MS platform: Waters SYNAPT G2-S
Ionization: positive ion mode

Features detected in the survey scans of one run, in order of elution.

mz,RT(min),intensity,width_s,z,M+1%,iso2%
111.055,0.76,1.8e3,12,-,-,-
129.066,0.76,1.5e3,12,-,-,-
200.090,0.84,2.0e3,17,-,-,-
115.039,0.84,2.0e3,24,-,-,-
186.076,0.84,2.0e3,13,-,-,-
146.027,0.84,1.3e3,17,-,-,-
206.046,0.84,1.1e3,20,-,-,-
147.076,0.84,1.1e3,20,-,-,-
142.939,0.90,1.8e3,20,-,-,-
297.107,0.90,1.5e3,23,-,-,-
328.949,0.98,1.9e3,16,-,-,-
198.037,0.98,1.3e3,15,-,-,-
129.018,0.98,1.2e3,16,-,-,-
111.008,0.98,1.0e3,16,-,-,-
173.961,1.04,1.5e3,20,-,-,-
145.966,1.04,9.8e2,28,-,-,-
186.991,1.04,9.5e2,15,-,-,-
229.097,1.04,7.4e2,15,-,-,-
101.976,1.04,7.0e2,20,-,-,-
261.987,1.04,6.7e2,20,-,-,-
230.012,1.10,1.9e3,15,-,-,-
389.129,1.10,1.7e3,25,1,24,-
197.005,1.10,1.6e3,15,-,-,-
222.074,1.10,1.5e3,20,-,-,-
163.086,1.10,1.3e3,20,-,-,-
349.138,1.10,1.2e3,20,-,-,-
185.103,1.10,1.1e3,25,-,-,-
350.122,1.10,9.5e2,15,-,-,-
273.975,1.10,7.3e2,16,-,-,-
124.991,1.10,6.3e2,20,-,-,-
354.125,1.10,6.2e2,28,-,-,-
361.007,1.10,5.6e2,15,-,-,-
258.979,1.10,4.5e2,25,-,-,-
298.053,1.10,3.9e2,28,-,-,-
275.124,1.18,1.3e3,13,-,-,-
245.099,1.18,1.1e3,13,-,-,-
240.084,1.18,1.0e3,23,-,-,-
291.161,1.18,9.0e2,28,-,-,-
230.081,1.18,8.0e2,20,-,-,-
303.073,1.18,4.8e2,35,-,-,-
168.981,1.18,3.2e2,16,-,-,-
198.074,1.23,1.7e3,16,-,-,-
325.052,1.23,1.5e3,28,-,-,-
230.102,1.23,1.3e3,25,-,-,-
194.960,1.23,1.1e3,16,-,-,-
261.144,1.23,1.1e3,12,-,-,-
229.031,1.23,9.5e2,28,-,-,-
288.118,1.23,8.9e2,20,-,-,-
267.077,1.23,7.9e2,24,-,-,-
281.074,1.23,7.5e2,16,-,-,-
121.076,1.23,5.7e2,16,-,-,-
148.061,1.23,3.9e2,24,-,-,-
168.029,1.31,2.0e3,24,-,-,-
274.103,1.31,1.9e3,16,-,-,-
236.016,1.31,1.5e3,16,-,-,-
269.110,1.31,1.2e3,21,-,-,-
256.091,1.31,1.1e3,28,-,-,-
167.081,1.31,1.1e3,28,-,-,-
199.078,1.31,4.7e2,16,-,-,-
233.092,1.31,4.2e2,23,-,-,-
136.931,1.37,1.7e3,56,-,-,-
151.061,1.37,1.6e3,16,-,-,-
367.062,1.37,1.5e3,20,-,-,-
222.037,1.37,1.0e3,20,-,-,-
126.066,1.37,7.3e2,24,-,-,-
141.959,1.37,7.2e2,41,-,-,-
126.971,1.37,6.3e2,40,-,-,-
112.087,1.37,5.1e2,23,-,-,-
260.058,1.37,4.3e2,21,-,-,-
153.911,1.37,3.5e2,23,-,-,-
115.967,1.37,3.1e2,28,-,-,-
116.975,1.37,2.2e2,20,-,-,-
143.081,1.45,1.6e3,15,-,-,-
175.048,1.45,1.6e3,15,-,-,-
156.138,1.45,1.1e3,15,-,-,-
182.045,1.45,1.0e3,20,-,-,-
273.059,1.45,7.6e2,20,-,-,-
140.045,1.45,7.5e2,20,-,-,-
197.056,1.45,5.5e2,15,-,-,-
186.055,1.51,1.3e3,28,-,-,-
195.077,1.51,1.1e3,31,-,-,-
151.922,1.51,5.5e2,24,-,-,-
158.961,1.51,3.6e2,20,-,-,-
253.069,1.51,3.3e2,23,-,-,-
195.912,1.56,1.1e3,36,-,-,-
157.097,1.56,7.8e2,12,-,-,-
190.932,1.56,4.8e2,31,-,-,-
159.956,1.56,3.5e2,31,-,-,-
223.906,1.56,3.2e2,20,-,-,-
144.992,1.56,2.9e2,28,-,-,-
279.093,1.64,1.8e3,97,-,-,-
167.032,1.64,1.4e3,32,-,-,-
365.044,1.64,9.9e2,12,-,-,-
111.055,1.70,1.2e3,16,-,-,-
128.070,1.70,1.2e3,16,-,-,-
135.030,1.78,1.7e3,17,-,-,-
316.095,1.78,1.4e3,21,-,-,-
221.065,1.78,1.4e3,16,-,-,-
251.009,1.78,1.2e3,12,-,-,-
228.085,1.78,1.1e3,12,-,-,-
